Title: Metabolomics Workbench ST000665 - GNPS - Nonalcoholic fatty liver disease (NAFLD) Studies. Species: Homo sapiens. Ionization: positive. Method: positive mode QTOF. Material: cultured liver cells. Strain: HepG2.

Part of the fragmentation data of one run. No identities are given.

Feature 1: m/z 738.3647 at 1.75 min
- Low abundance [up to 8%]: 146.9824
- Less abundant [8 to 33%]: 485.2650,738.3664
- Abundant [over 33%]: 544.3389

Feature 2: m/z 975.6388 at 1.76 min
- Low abundance [up to 8%]: 504.3564,544.3369,915.6115
- Less abundant [8 to 33%]: 184.0737,496.3410
- Abundant [over 33%]: 522.3564,975.6443

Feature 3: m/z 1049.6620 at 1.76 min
- Low abundance [up to 8%]: 486.2710,528.3575,547.3647,596.3695,795.3522,795.3793,795.5125,855.4197,1013.5966
- Less abundant [8 to 33%]: 184.0740,522.3572,544.3362,545.3471
- Abundant [over 33%]: 546.3534

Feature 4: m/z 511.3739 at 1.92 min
- Low abundance [up to 8%]: 86.0971,104.1072,124.9998,328.2970
- Less abundant [8 to 33%]: 185.0765,493.3497
- Abundant [over 33%]: 184.0730

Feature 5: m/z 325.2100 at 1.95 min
- Low abundance [up to 8%]: 105.0699,165.0704,191.0866,192.0932,202.0780,204.0970,219.0804,219.1197,221.0966,229.1020,281.1286,307.1492
- Less abundant [8 to 33%]: 220.0882
- Abundant [over 33%]: 325.2114

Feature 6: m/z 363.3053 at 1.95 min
- Low abundance [up to 8%]: 71.0944,195.0340,195.1268,251.0368,251.0553,285.9559,322.2847,328.2464,346.2648
- Less abundant [8 to 33%]: 304.2159,322.2701
- Abundant [over 33%]: 303.2167,321.2297

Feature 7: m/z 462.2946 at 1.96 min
- Low abundance [up to 8%]: 100.1138,282.1941,297.0168
- Less abundant [8 to 33%]: 322.2736,325.0413,341.0204,343.1925,401.1907,427.3065,427.3453,445.1216,445.3658
- Abundant [over 33%]: 402.2039,462.2938

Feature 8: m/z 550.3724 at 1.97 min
- Low abundance [up to 8%]: 86.0982,124.9995,282.2823,308.2825,532.3702,533.3251
- Less abundant [8 to 33%]: 185.0764,186.0770
- Abundant [over 33%]: 184.0734,550.3767

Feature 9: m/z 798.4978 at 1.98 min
- Low abundance [up to 8%]: 737.4313
- Less abundant [8 to 33%]: 475.2156,518.3177,737.4574
- Abundant [over 33%]: 457.2042,518.2563,798.4976

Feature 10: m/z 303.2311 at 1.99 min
- Low abundance [up to 8%]: 59.0642,91.0558,105.0690,117.0741,173.1405,179.0939,189.1742,239.1762,267.2115,282.2744,285.2260
- Less abundant [8 to 33%]: 283.2854
- Abundant [over 33%]: 285.2916,303.2295

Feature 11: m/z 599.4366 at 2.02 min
- Low abundance [up to 8%]: 331.1935
- Less abundant [8 to 33%]: 282.2798,300.2897,337.2054
- Abundant [over 33%]: 319.1945,599.4321

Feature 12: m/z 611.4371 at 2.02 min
- Low abundance [up to 8%]: 195.0367,232.9755,282.2755,284.2768,300.2933,327.1998,349.1986,511.3585,551.1661
- Less abundant [8 to 33%]: 104.1064,319.1929,343.1886,512.3755
- Abundant [over 33%]: 331.1966

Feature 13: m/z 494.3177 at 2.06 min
- Low abundance [up to 8%]: 134.9786,282.2796,300.2911
- Less abundant [8 to 33%]: 116.9678,494.3200
- Abundant [over 33%]: 195.0362

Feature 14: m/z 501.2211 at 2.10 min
- Low abundance [up to 8%]: 122.0689,146.8718,148.8860,307.2032,367.1755,367.1953,367.2215,380.2715,441.2240,441.3084,484.3633
- Less abundant [8 to 33%]: 232.9827,250.9944
- Abundant [over 33%]: 501.2255

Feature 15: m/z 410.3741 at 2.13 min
- Low abundance [up to 8%]: 71.0873,113.1339,115.0778,167.0363,261.1495,279.1625,309.2008,351.2541,369.2092,393.3248
- Less abundant [8 to 33%]: 393.2316
- Abundant [over 33%]: 59.0625,149.0234,410.3739

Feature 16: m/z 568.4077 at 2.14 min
- Low abundance [up to 8%]: 104.1073,492.3450,509.2661
- Less abundant [8 to 33%]: 184.0737,374.3039,568.4059
- Abundant [over 33%]: 510.3558

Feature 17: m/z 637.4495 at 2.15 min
- Low abundance [up to 8%]: 185.0753,195.0419,282.2826,307.1973,308.2010,357.2150,387.2302,575.4436,577.2418,577.4433,579.2259,619.3831
- Less abundant [8 to 33%]: 184.0728
- Abundant [over 33%]: 369.2111

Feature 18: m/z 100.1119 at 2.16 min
- Low abundance [up to 8%]: 53.0413
- Abundant [over 33%]: 55.0568,83.0869,100.1132

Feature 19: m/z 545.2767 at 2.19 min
- Low abundance [up to 8%]: 184.0741,195.0333,425.2709,485.2451,486.2693,487.0512,504.2043
- Less abundant [8 to 33%]: 239.0013,545.2756
- Abundant [over 33%]: 217.0186,351.2331

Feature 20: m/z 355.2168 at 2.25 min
- Less abundant [8 to 33%]: 313.2057,355.2152
- Abundant [over 33%]: 295.1956

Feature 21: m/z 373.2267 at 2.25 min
- Low abundance [up to 8%]: 148.1216,217.0145,246.2289,330.9579,332.2017
- Less abundant [8 to 33%]: 264.2406,273.0134,295.2163,338.2665,355.2057,356.1106,356.2897
- Abundant [over 33%]: 295.1932,313.2110

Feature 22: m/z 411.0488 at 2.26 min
- Less abundant [8 to 33%]: 310.1719,351.2273,411.0470
- Abundant [over 33%]: 217.0185

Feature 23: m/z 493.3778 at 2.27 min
- Low abundance [up to 8%]: 252.0550
- Less abundant [8 to 33%]: 195.0370,239.0013,295.1944,330.9659,351.2166,363.1771,364.1862,373.1682,391.0221,420.2360,433.1918,476.2979
- Abundant [over 33%]: 184.0733

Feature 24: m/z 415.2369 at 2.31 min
- Low abundance [up to 8%]: 355.2502,373.2263
- Less abundant [8 to 33%]: 313.2059,355.2167
- Abundant [over 33%]: 295.1959

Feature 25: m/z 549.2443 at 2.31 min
- Low abundance [up to 8%]: 184.0724,250.9931
- Less abundant [8 to 33%]: 232.9832,293.0026,507.2337
- Abundant [over 33%]: 489.2246

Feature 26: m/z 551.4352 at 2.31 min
- Low abundance [up to 8%]: 331.2104,430.1932,431.1995,449.1969,490.2314,491.2192,491.2400
- Less abundant [8 to 33%]: 313.2059
- Abundant [over 33%]: 295.1969,551.4381

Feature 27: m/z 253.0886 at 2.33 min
- Low abundance [up to 8%]: 88.9371,114.9533,134.9783,152.9892
- Less abundant [8 to 33%]: 253.0888
- Abundant [over 33%]: 59.0624,116.9679,195.0365

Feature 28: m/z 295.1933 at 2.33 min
- Low abundance [up to 8%]: 56.9674,71.9533,110.9740,117.9721,134.9788,152.9911,201.0476,276.9821,279.1624
- Less abundant [8 to 33%]: 116.9676,195.0351,196.0388,237.0840
- Abundant [over 33%]: 295.1933

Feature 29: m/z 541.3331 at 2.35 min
- Low abundance [up to 8%]: 59.0615,116.9695,177.0257,184.9907,234.9821,347.2079,421.2411,481.1712,482.2966,483.4137
- Less abundant [8 to 33%]: 195.0369,235.0797,483.2843
- Abundant [over 33%]: 541.3349

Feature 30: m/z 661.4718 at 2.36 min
- Low abundance [up to 8%]: 363.2231,405.2352
- Abundant [over 33%]: 345.2110,601.4541
